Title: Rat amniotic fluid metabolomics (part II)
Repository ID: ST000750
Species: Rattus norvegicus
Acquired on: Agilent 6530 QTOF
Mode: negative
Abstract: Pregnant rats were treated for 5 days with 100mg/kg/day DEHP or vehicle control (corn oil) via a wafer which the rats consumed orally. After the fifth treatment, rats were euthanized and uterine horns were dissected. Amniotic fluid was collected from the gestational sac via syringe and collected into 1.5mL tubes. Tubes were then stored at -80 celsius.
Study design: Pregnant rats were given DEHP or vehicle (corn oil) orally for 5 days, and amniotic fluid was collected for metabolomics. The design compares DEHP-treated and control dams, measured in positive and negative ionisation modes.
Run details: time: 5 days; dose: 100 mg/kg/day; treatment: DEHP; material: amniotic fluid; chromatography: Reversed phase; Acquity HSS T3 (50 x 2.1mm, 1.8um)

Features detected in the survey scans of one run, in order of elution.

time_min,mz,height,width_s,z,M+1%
22.70,967.632,1.0e3,2,-,-
22.70,418.180,9.8e2,2,-,-
22.70,605.454,4.4e3,2,1,37
22.70,735.417,3.4e3,4,1,55
22.70,711.410,3.2e3,3,-,-
22.70,710.416,2.9e3,3,-,-
22.70,432.168,2.6e3,4,-,-
22.70,687.406,1.9e3,2,1,40
22.70,431.182,1.5e3,4,-,-
22.70,666.400,1.4e3,3,-,-
22.70,491.165,1.3e3,4,-,-
22.70,317.207,1.2e3,3,-,-
22.71,477.179,4.3e3,3,-,-
22.71,337.192,3.6e3,3,1,17
22.71,452.183,3.5e3,3,-,-
22.71,315.210,3.5e3,3,-,-
22.71,325.239,3.3e3,2,-,-
22.71,417.135,3.2e3,3,-,-
22.71,398.132,3.0e3,3,-,-
22.71,415.209,2.9e3,3,-,-
22.71,408.160,2.7e3,3,-,-
22.71,581.454,2.2e3,2,-,-
22.71,686.413,2.1e3,3,-,-
22.71,643.422,1.8e3,2,-,-
22.71,661.399,1.7e3,2,1,68
22.71,545.166,1.6e3,3,-,-
22.71,399.152,1.5e3,3,-,-
22.71,613.153,1.4e3,3,-,-
22.71,419.317,1.4e3,7,1,32
22.71,431.315,1.2e3,2,-,-
22.71,483.191,1.2e3,3,-,-
22.71,607.139,9.6e2,3,-,-
22.71,803.408,9.3e2,2,-,-
22.72,409.102,1.2e3,3,-,-
22.73,370.244,3.3e3,17,-,-
22.73,594.376,2.0e3,4,1,42
22.74,433.332,4.5e3,2,1,33
22.74,644.393,1.4e3,3,-,-
22.74,755.490,1.1e3,4,-,-
22.74,441.280,1.1e3,3,-,-
22.74,165.895,9.7e2,8,-,-
22.75,102.934,3.1e3,11,-,-
22.75,159.947,1.3e3,6,-,-
22.75,372.900,1.1e3,6,-,-
22.75,722.461,1.1e3,4,-,-
22.75,253.218,9.4e2,4,-,-
22.75,242.943,4.7e3,7,-,-
22.75,119.908,2.8e3,6,-,-
22.75,102.953,2.7e3,6,-,-
22.75,516.155,2.3e3,4,-,-
22.75,492.121,1.3e3,7,-,-
22.75,431.191,1.3e3,9,-,-
22.75,494.109,1.2e3,7,-,-
22.75,335.220,1.2e3,4,-,-
22.75,205.840,1.0e3,4,-,-
22.76,283.263,3.2e3,7,-,-
22.76,380.272,3.1e3,20,-,-
22.76,227.201,2.5e3,7,-,-
22.76,310.931,2.4e3,6,-,-
22.76,304.913,1.8e3,6,-,-
22.76,378.917,1.7e3,5,-,-
22.76,504.154,1.5e3,6,1,50
22.76,313.235,1.2e3,5,-,-
22.76,232.917,1.2e3,6,-,-
22.76,490.155,1.2e3,6,-,-
22.76,171.139,1.2e3,6,-,-
22.76,238.933,9.4e2,6,-,-
22.77,440.888,1.2e3,3,-,-
22.77,508.127,1.2e3,7,-,-
22.77,218.958,1.0e3,6,-,-
22.77,467.166,9.1e2,8,-,-
22.78,128.949,4.7e3,105,-,-
22.78,173.927,2.7e3,7,-,-
22.78,192.928,1.9e3,7,-,-
22.78,802.423,1.8e3,7,-,-
22.78,138.895,1.5e3,7,-,-
22.78,804.425,1.3e3,4,1,49
22.78,717.518,1.3e3,3,-,-
22.78,166.924,9.5e2,8,-,-
22.78,816.449,9.3e2,6,-,-
22.79,398.236,2.5e3,3,-,-
22.79,248.963,2.4e3,6,-,-
22.79,502.167,2.1e3,6,-,-
22.79,365.225,1.7e3,2,-,-
22.79,661.522,1.4e3,4,1,48
22.79,474.206,1.4e3,5,-,-
22.79,816.441,1.2e3,5,-,-
22.79,508.876,1.1e3,6,-,-
22.80,812.467,1.1e3,8,1,53
22.80,692.449,1.1e3,2,-,-
22.80,446.903,9.2e2,3,-,-
22.80,299.258,3.7e3,3,1,18
22.80,371.236,2.3e3,16,-,-
22.80,445.331,2.1e3,5,1,28
22.80,128.881,9.4e2,6,-,-
22.81,397.134,1.6e3,3,-,-
22.81,460.200,1.1e3,4,-,-
22.82,614.402,2.7e3,5,-,-
22.82,616.401,1.4e3,4,-,-
22.82,747.525,1.3e3,6,-,-
22.82,607.370,9.7e2,3,-,-
22.83,291.209,4.4e3,3,-,-
22.83,610.391,4.3e3,3,-,-
22.83,98.939,4.0e3,86,-,-
22.83,670.432,3.5e3,3,-,-
22.83,611.396,3.2e3,3,1,27
22.83,412.125,2.9e3,3,-,-
22.83,811.678,2.9e3,3,1,52
22.83,381.108,2.8e3,3,-,-
22.83,371.162,2.5e3,2,-,-
22.83,726.390,2.5e3,3,1,62
22.83,941.636,2.5e3,3,1,70
22.83,390.128,2.4e3,3,-,-
22.83,372.147,2.4e3,3,-,-
22.83,504.174,2.0e3,6,-,-
22.83,383.170,1.9e3,6,-,-
22.83,450.166,1.8e3,5,-,-
22.83,464.183,1.6e3,20,-,-
22.83,198.931,1.5e3,57,-,-
22.83,681.387,1.4e3,4,-,-
22.83,488.161,1.4e3,9,-,-
22.83,593.413,1.2e3,2,-,-
22.83,659.403,1.1e3,4,1,61
22.83,848.653,1.1e3,4,1,71
22.83,931.611,9.3e2,3,-,-
22.83,452.161,9.3e2,4,-,-
22.84,823.633,4.7e3,3,1,64
22.84,684.443,4.3e3,3,1,45
22.84,511.472,4.2e3,3,1,26
22.84,669.428,3.8e3,3,-,-
22.84,502.175,3.2e3,15,-,-
22.84,115.921,3.0e3,5,-,-
22.84,409.167,3.0e3,4,1,38
22.84,370.182,2.9e3,3,-,-
22.84,722.440,2.8e3,4,1,48
22.84,653.391,2.6e3,4,1,46
22.84,504.168,2.5e3,4,-,-
22.84,101.024,2.4e3,140,-,-
22.84,879.666,2.4e3,3,1,49
22.84,418.160,2.3e3,5,-,-
22.84,652.398,2.0e3,2,-,-
22.84,449.167,1.9e3,6,-,-
22.84,592.410,1.8e3,2,-,-
22.84,256.379,1.7e3,3,-,-
22.84,585.399,1.6e3,4,1,41
22.84,668.412,1.6e3,2,-,-
22.84,191.860,1.6e3,2,-,-
22.84,737.425,1.5e3,4,-,-
22.84,424.149,1.3e3,7,-,-
22.84,947.649,1.2e3,3,-,-
22.84,153.868,1.1e3,4,-,-
22.84,736.421,1.0e3,3,-,-
22.84,749.362,1.0e3,4,-,-
22.84,721.381,1.0e3,4,-,-
22.84,729.385,1.0e3,3,-,-
22.84,891.623,1.0e3,2,-,-
22.84,682.405,9.8e2,4,-,-
22.85,603.370,4.4e3,5,1,42
22.85,397.236,4.2e3,4,-,-
22.85,459.196,3.2e3,5,-,-
22.85,731.401,2.6e3,5,1,48
22.85,607.470,2.3e3,3,-,-
22.85,679.388,1.1e3,4,-,-
22.85,383.106,4.6e3,5,-,-
22.85,385.103,4.3e3,5,-,-
22.85,387.101,1.8e3,5,-,-
22.85,725.390,1.4e3,4,-,-
22.85,467.368,1.3e3,4,-,-
22.85,687.420,1.2e3,4,-,-
22.85,699.351,9.3e2,3,-,-
22.86,615.397,3.3e3,5,1,43
22.86,521.166,3.1e3,6,1,29
22.86,442.167,2.3e3,6,-,-
22.86,799.391,1.3e3,3,-,-
22.86,527.184,1.2e3,5,-,-
22.86,793.371,1.1e3,5,-,-
22.86,479.083,9.7e2,5,-,-
22.87,443.159,2.6e3,7,-,-
22.87,589.153,1.9e3,4,-,-
22.87,515.149,1.8e3,5,-,-
22.87,583.138,1.7e3,3,3,56
22.87,248.967,1.3e3,5,-,-
22.87,511.143,1.1e3,3,-,-
22.88,651.537,3.1e3,3,1,50
22.88,363.207,2.2e3,3,-,-
22.88,503.186,1.4e3,6,-,-
22.88,518.152,1.4e3,4,1,40
22.88,651.123,1.2e3,2,-,-
22.89,384.259,4.5e3,20,-,-
22.89,473.153,1.6e3,6,-,-
22.89,447.345,1.2e3,10,-,-
22.89,304.915,1.0e3,5,-,-
22.90,267.232,2.4e3,3,-,-
22.90,664.436,2.0e3,3,-,-
22.90,689.432,1.6e3,4,-,-
22.90,629.388,1.6e3,3,-,-
22.90,621.436,1.3e3,3,1,50
22.90,402.152,2.6e3,3,-,-
22.90,445.204,2.2e3,13,-,-
22.90,559.470,1.8e3,3,-,-
22.90,563.502,1.7e3,2,-,-
22.90,613.523,1.3e3,3,-,-
22.90,413.215,1.2e3,4,-,-
22.90,722.457,1.1e3,3,-,-
22.90,620.409,1.0e3,3,-,-
22.91,409.127,4.1e3,2,-,-
22.91,411.119,3.8e3,3,-,-
22.91,715.444,3.7e3,3,1,41
22.91,655.403,3.5e3,3,1,48
22.91,646.428,3.3e3,2,-,-
22.91,435.183,2.7e3,3,1,31
22.91,485.211,2.4e3,2,1,45
22.91,426.172,2.1e3,3,-,-
22.91,423.146,1.9e3,4,-,-
22.91,541.162,1.9e3,3,1,26
22.91,783.431,1.8e3,3,-,-
22.91,413.116,1.7e3,4,-,-
22.91,427.175,1.5e3,3,-,-
22.91,901.681,1.5e3,2,-,-
22.91,883.705,1.4e3,2,-,-
22.91,497.163,1.4e3,4,-,-
22.91,710.460,1.4e3,3,-,-
22.91,711.452,1.3e3,2,1,53
22.91,705.421,1.2e3,3,1,50
22.91,458.166,1.2e3,4,-,-
22.91,616.523,1.2e3,2,-,-
22.91,951.695,1.2e3,2,-,-
22.91,397.190,1.1e3,3,-,-
22.91,423.250,1.1e3,2,-,-
22.91,662.421,1.0e3,2,-,-
22.91,751.396,1.0e3,3,-,-
22.91,777.412,1.0e3,2,-,-
22.91,631.386,1.0e3,4,-,-
22.91,845.402,9.9e2,2,-,-
22.91,704.432,9.1e2,3,-,-
22.92,547.181,3.2e3,4,1,32
22.92,403.304,2.6e3,3,-,-
22.92,395.275,2.2e3,4,-,-
22.92,379.166,1.5e3,3,-,-
22.92,752.404,1.3e3,4,-,-
22.92,609.151,1.2e3,4,-,-
22.92,507.103,1.1e3,3,-,-
22.92,851.420,1.1e3,3,-,-
22.92,537.153,1.0e3,4,-,-
22.93,677.137,1.5e3,3,-,-
22.93,293.180,9.1e2,5,-,-
22.95,677.553,4.2e3,3,1,42
22.95,471.158,3.5e3,5,-,-
22.95,389.222,3.1e3,2,-,-
22.95,461.219,3.1e3,4,-,-
22.95,469.167,3.0e3,5,-,-
22.95,315.253,2.1e3,6,-,-
22.95,407.155,1.8e3,5,-,-
22.95,442.200,1.8e3,6,-,-
22.95,481.191,1.8e3,5,1,45
22.95,529.207,1.8e3,3,-,-
22.95,473.160,1.7e3,8,-,-
22.95,474.205,1.2e3,10,-,-
22.95,604.477,1.2e3,5,-,-
22.95,700.444,1.1e3,4,1,72
22.95,461.133,1.0e3,5,-,-
22.95,337.235,3.1e3,6,-,-
22.95,394.291,1.5e3,6,-,-
22.95,446.209,1.2e3,7,-,-
22.95,269.393,1.0e3,6,-,-
22.95,353.203,9.1e2,11,-,-
22.97,513.276,2.6e3,4,1,42
22.97,816.441,2.0e3,8,1,59
22.98,477.300,3.3e3,3,1,43
22.98,826.472,1.5e3,7,1,68
22.98,517.158,1.2e3,7,-,-
22.98,184.900,1.1e3,9,-,-
22.98,299.257,1.1e3,3,-,-
22.98,115.954,1.0e3,16,-,-
22.99,518.154,2.7e3,8,1,32
22.99,445.208,2.2e3,6,-,-
23.00,417.181,2.0e3,3,-,-
23.00,467.195,1.6e3,2,-,-
23.00,369.170,1.5e3,4,-,-
23.00,398.178,1.2e3,5,-,-
23.00,162.933,1.0e3,14,-,-
23.00,316.944,9.7e2,11,-,-
23.00,663.473,9.4e2,2,-,-
23.00,516.156,3.6e3,7,-,-
23.00,102.953,2.4e3,5,-,-
23.00,399.207,2.2e3,2,-,-
23.00,409.151,1.4e3,4,-,-
23.00,370.242,1.3e3,4,-,-
23.00,352.918,9.7e2,12,-,-
23.00,405.219,9.4e2,5,-,-
23.01,512.202,2.4e3,9,-,-
23.01,506.132,2.2e3,8,-,-
23.01,174.871,9.4e2,8,-,-
23.02,173.925,3.0e3,6,-,-
23.02,508.123,1.9e3,7,1,49
23.02,173.957,1.8e3,9,-,-
23.02,375.250,1.5e3,4,1,40
23.02,653.557,1.1e3,2,1,63
23.02,505.196,1.0e3,3,-,-
23.03,135.900,1.2e3,8,-,-
23.03,194.924,9.5e2,14,-,-
23.04,378.918,1.7e3,14,-,-
23.05,102.942,3.0e3,11,-,-
23.05,148.930,1.2e3,8,-,-
23.05,372.901,1.4e3,14,-,-
23.05,415.319,1.1e3,3,-,-
23.05,232.915,1.1e3,8,-,-
23.06,138.894,2.1e3,9,-,-
23.06,425.269,1.9e3,4,-,-
23.07,295.264,2.5e3,4,-,-
23.07,414.889,9.8e2,13,-,-
23.08,487.237,1.4e3,2,-,-
23.08,149.919,1.1e3,12,-,-
23.08,482.876,9.4e2,11,-,-
23.08,395.255,9.2e2,3,-,-
23.09,248.964,2.2e3,18,-,-
23.09,182.900,1.3e3,15,-,-
23.09,165.895,1.2e3,15,-,-
23.10,227.201,2.0e3,14,-,-
23.10,983.994,1.3e3,61,-,-
23.10,446.904,1.1e3,12,-,-
23.11,205.840,2.6e3,8,-,-
23.11,171.138,1.5e3,14,-,-
23.11,440.888,1.4e3,14,-,-
23.11,508.876,1.2e3,9,-,-
23.12,138.896,2.0e3,5,-,-
23.12,166.923,1.3e3,13,-,-
23.12,125.874,9.6e2,7,-,-
23.13,207.836,2.0e3,9,-,-
23.13,209.833,9.2e2,7,-,-
23.15,911.565,1.3e3,3,1,58
23.15,401.267,9.7e2,3,-,-
23.16,913.582,1.7e3,4,1,49
23.16,517.152,1.7e3,6,-,-
23.16,434.196,1.6e3,6,-,-
23.16,473.181,9.2e2,3,-,-
23.17,428.188,4.4e3,3,-,-
23.17,446.191,3.6e3,5,-,-
23.17,381.192,2.6e3,3,-,-
23.17,438.197,1.3e3,5,-,-
23.17,542.166,1.3e3,5,-,-
23.17,450.184,1.2e3,4,-,-
23.17,684.457,1.0e3,4,-,-
23.17,777.438,9.5e2,4,1,70
23.18,657.505,4.8e3,4,1,47
23.18,440.156,3.2e3,3,-,-
23.18,409.208,3.0e3,4,-,-
23.18,957.743,3.0e3,3,1,64
23.18,907.726,2.7e3,3,1,57
23.18,409.139,2.7e3,4,-,-
23.18,889.755,2.6e3,3,1,61
23.18,787.464,2.5e3,3,1,50
23.18,284.418,2.5e3,4,-,-
23.18,666.454,2.4e3,3,-,-
23.18,429.192,2.4e3,4,1,28
23.18,437.197,2.3e3,4,-,-
23.18,405.174,2.2e3,4,-,-
23.18,567.536,1.9e3,4,-,-
23.18,725.491,1.9e3,3,1,36
23.18,418.161,1.9e3,4,-,-
23.18,709.455,1.8e3,3,1,56
23.18,398.215,1.8e3,4,-,-
23.18,667.455,1.8e3,3,-,-
23.18,499.176,1.7e3,5,-,-
23.18,460.177,1.6e3,3,-,-
23.18,895.771,1.5e3,2,-,-
23.18,400.181,1.4e3,3,-,-
23.18,737.452,1.4e3,3,1,54
23.18,855.451,1.3e3,4,1,50
23.18,436.202,1.1e3,2,-,-
23.18,647.476,1.1e3,3,-,-
23.18,715.465,1.0e3,3,-,-
23.19,487.227,2.4e3,5,-,-
23.19,393.270,2.0e3,5,-,-
23.19,415.133,2.0e3,4,-,-
23.19,708.463,1.5e3,4,-,-
23.19,663.428,1.5e3,4,1,44
23.19,781.442,1.4e3,4,1,55
23.19,448.188,1.4e3,6,-,-
23.19,507.114,1.3e3,5,-,-
23.19,849.433,1.1e3,4,-,-
23.19,641.458,1.1e3,3,1,52
23.19,755.414,9.8e2,4,-,-
23.19,555.210,9.2e2,5,-,-
23.20,549.197,3.5e3,5,1,29
23.20,471.188,2.6e3,4,-,-
23.20,470.197,2.3e3,5,-,-
23.20,379.264,2.2e3,6,1,33
23.20,543.179,2.0e3,5,1,32
23.20,447.191,1.2e3,4,-,-
23.20,509.109,1.2e3,5,-,-
23.20,932.752,1.1e3,4,1,72
23.20,435.196,9.7e2,6,-,-
23.20,617.185,1.8e3,6,-,-
23.20,611.166,1.6e3,7,1,26
23.20,539.169,1.0e3,6,-,-
23.20,653.155,9.5e2,5,-,-
23.20,519.139,9.3e2,4,-,-
23.21,248.966,1.9e3,5,-,-
23.21,679.156,1.5e3,3,-,-
